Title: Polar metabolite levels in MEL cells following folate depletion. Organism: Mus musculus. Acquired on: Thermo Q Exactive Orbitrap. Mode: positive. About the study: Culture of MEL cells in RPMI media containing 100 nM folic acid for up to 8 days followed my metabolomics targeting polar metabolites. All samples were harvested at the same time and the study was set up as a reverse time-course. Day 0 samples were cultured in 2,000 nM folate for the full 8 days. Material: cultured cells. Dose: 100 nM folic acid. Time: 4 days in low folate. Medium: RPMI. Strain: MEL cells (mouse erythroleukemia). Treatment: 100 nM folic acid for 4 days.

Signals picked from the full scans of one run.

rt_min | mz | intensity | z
14.70 | 437.345 | 5.9e4 | -
14.77 | 714.893 | 7.3e4 | -
14.77 | 779.700 | 5.7e4 | -
14.80 | 198.112 | 5.9e4 | -
14.95 | 714.475 | 9.1e4 | -
15.05 | 714.892 | 9.9e4 | -
15.25 | 156.077 | 8.9e4 | -
15.30 | 154.044 | 2.8e5 | -
15.35 | 151.096 | 6.2e4 | -
15.37 | 156.150 | 7.5e4 | -
15.40 | 257.933 | 6.1e4 | -
15.42 | 74.098 | 6.2e4 | -
15.78 | 150.112 | 8.7e4 | -
15.80 | 159.149 | 3.4e5 | -
15.83 | 116.045 | 5.8e4 | -
16.08 | 270.148 | 5.7e4 | -
16.10 | 164.067 | 9.5e4 | -
16.15 | 176.139 | 7.1e4 | -
16.76 | 287.244 | 1.3e5 | -
16.81 | 185.165 | 8.6e4 | -
17.06 | 144.138 | 9.2e4 | -
17.16 | 340.249 | 5.5e4 | 1
17.34 | 346.982 | 6.9e4 | 1
17.77 | 233.967 | 9.1e4 | -
17.79 | 273.960 | 1.0e5 | -
17.79 | 155.990 | 8.2e4 | -
17.89 | 197.017 | 1.9e5 | -
17.99 | 143.040 | 5.5e5 | -
18.12 | 221.017 | 5.7e4 | -
18.15 | 351.937 | 1.0e5 | -
18.19 | 374.903 | 1.2e5 | 1
18.19 | 174.001 | 9.0e4 | -
18.34 | 297.960 | 6.5e4 | -
18.34 | 145.019 | 5.6e4 | -
18.39 | 157.134 | 2.4e5 | -
18.39 | 119.040 | 1.1e5 | -
18.49 | 143.154 | 2.2e5 | 1
18.49 | 198.001 | 1.3e5 | -
18.49 | 102.013 | 9.4e4 | -
18.49 | 181.939 | 9.1e4 | -
